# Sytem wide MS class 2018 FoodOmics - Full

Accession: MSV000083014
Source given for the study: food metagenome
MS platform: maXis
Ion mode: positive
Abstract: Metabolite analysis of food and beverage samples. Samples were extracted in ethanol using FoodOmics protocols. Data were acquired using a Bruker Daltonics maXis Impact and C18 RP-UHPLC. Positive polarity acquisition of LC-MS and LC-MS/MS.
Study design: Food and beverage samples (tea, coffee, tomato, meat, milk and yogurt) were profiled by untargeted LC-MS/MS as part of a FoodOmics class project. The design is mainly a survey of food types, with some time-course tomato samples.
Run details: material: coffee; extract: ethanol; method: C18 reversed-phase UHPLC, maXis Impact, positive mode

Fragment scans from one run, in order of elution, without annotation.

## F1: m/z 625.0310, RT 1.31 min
331.9532 1
351.9607 1
393.9727 2
413.9764 1
415.9719 2
455.9857 2
475.9939 3
477.9893 4
540.0057 11
541.0082 2
558.0165 4
622.0288 100
623.0317 18

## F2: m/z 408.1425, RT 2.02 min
113.0357 6
127.0329 7
136.0373 7
144.0378 7
153.0409 10
166.0439 15
175.0512 7
194.0799 12
195.0878 16
196.0455 7
204.0667 14
217.0695 35
223.0648 17
232.0709 76
232.2936 7
235.0812 10
241.0779 100
251.0450 7
269.0548 9
273.0516 8
287.0669 21
320.1068 29

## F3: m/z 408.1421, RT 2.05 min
122.0410 4
126.0248 3
135.0309 3
136.0383 2
138.0635 6
144.0355 14
149.0803 7
151.0954 3
153.0403 10
166.0456 25
175.0489 11
194.0783 13
195.0559 7
195.0878 19
196.0476 10
196.0901 2
201.0726 6
204.0614 27
210.0763 11
214.0535 3
217.0688 44
223.0686 15
232.0718 90
232.2372 3
232.2771 2
235.0795 11
241.0767 100
242.0802 4
243.0770 3
251.0474 3
269.0562 7
273.0517 7
287.0652 14
288.0679 3
320.1075 27
321.1135 3

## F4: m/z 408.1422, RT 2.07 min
113.0339 2
122.0413 4
135.0315 2
136.0382 2
138.0665 6
144.0372 17
149.0817 6
153.0422 13
166.0445 24
175.0505 16
187.0443 3
194.0802 14
195.0578 7
195.0873 23
196.0467 6
201.0731 3
204.0618 24
210.0768 12
214.0537 2
217.0691 42
218.0711 3
223.0651 17
232.0726 99
234.0684 2
235.0786 9
241.0768 100
242.0813 2
243.0732 3
251.0475 6
255.0399 6
269.0559 7
273.0493 8
287.0676 17
320.1069 32
321.1021 2
329.1141 3

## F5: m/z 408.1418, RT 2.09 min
97.0779 2
122.0410 4
127.0308 3
135.0314 3
138.0659 7
144.0368 19
149.0814 6
151.0969 4
153.0424 13
157.0412 3
166.0450 29
175.0513 17
194.0811 14
195.0560 8
195.0858 20
196.0490 6
204.0621 27
210.0756 11
214.0602 4
217.0695 39
218.0674 3
223.0671 12
225.0612 2
232.0719 90
233.0732 3
235.0800 9
241.0765 100
243.0723 2
251.0452 3
255.0391 6
269.0553 12
270.0591 3
273.0501 7
287.0664 19
320.1064 30

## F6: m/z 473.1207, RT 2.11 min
84.9592 43
102.9709 11
145.0294 10
163.0392 31
195.0879 29
241.0776 6
273.0310 8
279.0420 32
280.0422 7
287.0660 5
295.0290 8
297.0502 81
298.0544 14
315.0602 100
316.0603 10
320.1056 6
411.0620 7
429.0731 6

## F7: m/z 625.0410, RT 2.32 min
351.9591 1
393.9708 2
413.9758 2
415.9732 2
455.9853 2
475.9929 2
477.9901 4
540.0052 12
541.0075 1
558.0154 4
622.0289 100
623.0317 18

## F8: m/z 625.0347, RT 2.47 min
331.9526 1
393.9700 2
413.9756 2
415.9724 2
455.9851 2
475.9942 3
477.9894 4
540.0062 11
541.0063 2
558.0170 4
622.0289 100
623.0317 18

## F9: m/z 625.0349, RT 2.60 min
331.9532 1
393.9710 2
413.9777 2
415.9727 2
455.9876 2
457.9836 1
475.9932 3
477.9890 5
540.0059 11
541.0096 2
558.0170 5
622.0292 100
623.0319 18

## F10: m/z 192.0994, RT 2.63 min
107.0484 12
109.0377 8
110.0696 22
123.0410 19
134.0603 8
135.0448 9
138.0654 100
139.0642 5
150.0935 8
192.1034 10

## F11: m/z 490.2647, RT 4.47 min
147.0435 12
163.0408 5
194.0882 5
195.0910 4
307.1797 6
308.1742 4
311.1655 7
329.1747 14
488.1735 7
490.2642 100

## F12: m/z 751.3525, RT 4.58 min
749.2613 3
751.3505 100

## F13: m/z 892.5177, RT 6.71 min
745.4550 6
892.5200 100

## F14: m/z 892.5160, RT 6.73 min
745.4442 6
746.4521 6
892.5203 100

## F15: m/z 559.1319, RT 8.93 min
559.1317 100
559.4141 5

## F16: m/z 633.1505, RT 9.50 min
633.1497 100

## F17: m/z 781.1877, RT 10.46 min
781.1859 100

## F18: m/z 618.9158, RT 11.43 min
289.9443 17
295.8933 17
317.8767 16
331.9619 14
351.9531 11
352.9444 13
368.9522 12
393.9742 13
395.9706 11
415.9711 13
455.9893 27
475.9956 24
477.9883 56
540.0060 100
558.0069 28
615.5755 22
616.5883 11

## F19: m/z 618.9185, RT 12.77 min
87.9785 15
237.9811 23
317.8728 18
368.9518 23
393.9695 40
413.9702 17
415.9714 37
475.9897 19
477.9907 44
540.0074 100
558.0170 34
615.5826 38
616.5836 32

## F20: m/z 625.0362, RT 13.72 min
331.9542 1
393.9709 2
413.9763 2
415.9709 1
455.9870 2
475.9949 3
477.9899 4
540.0059 12
541.0091 1
558.0166 4
622.0286 100
623.0315 17

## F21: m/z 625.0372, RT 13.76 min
331.9540 1
351.9618 1
393.9704 3
413.9777 2
415.9734 1
455.9865 2
475.9945 3
477.9898 5
540.0055 11
541.0076 1
558.0159 4
622.0288 100
623.0317 18

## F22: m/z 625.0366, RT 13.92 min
331.9539 1
393.9707 2
413.9762 2
415.9725 1
455.9868 2
475.9928 2
477.9888 5
540.0055 11
541.0085 2
558.0173 4
622.0286 100
623.0318 17

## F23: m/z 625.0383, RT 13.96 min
331.9535 1
393.9708 3
413.9775 2
415.9735 2
455.9879 2
475.9937 3
477.9888 5
540.0056 13
541.0084 2
558.0168 5
622.0289 100
623.0322 18
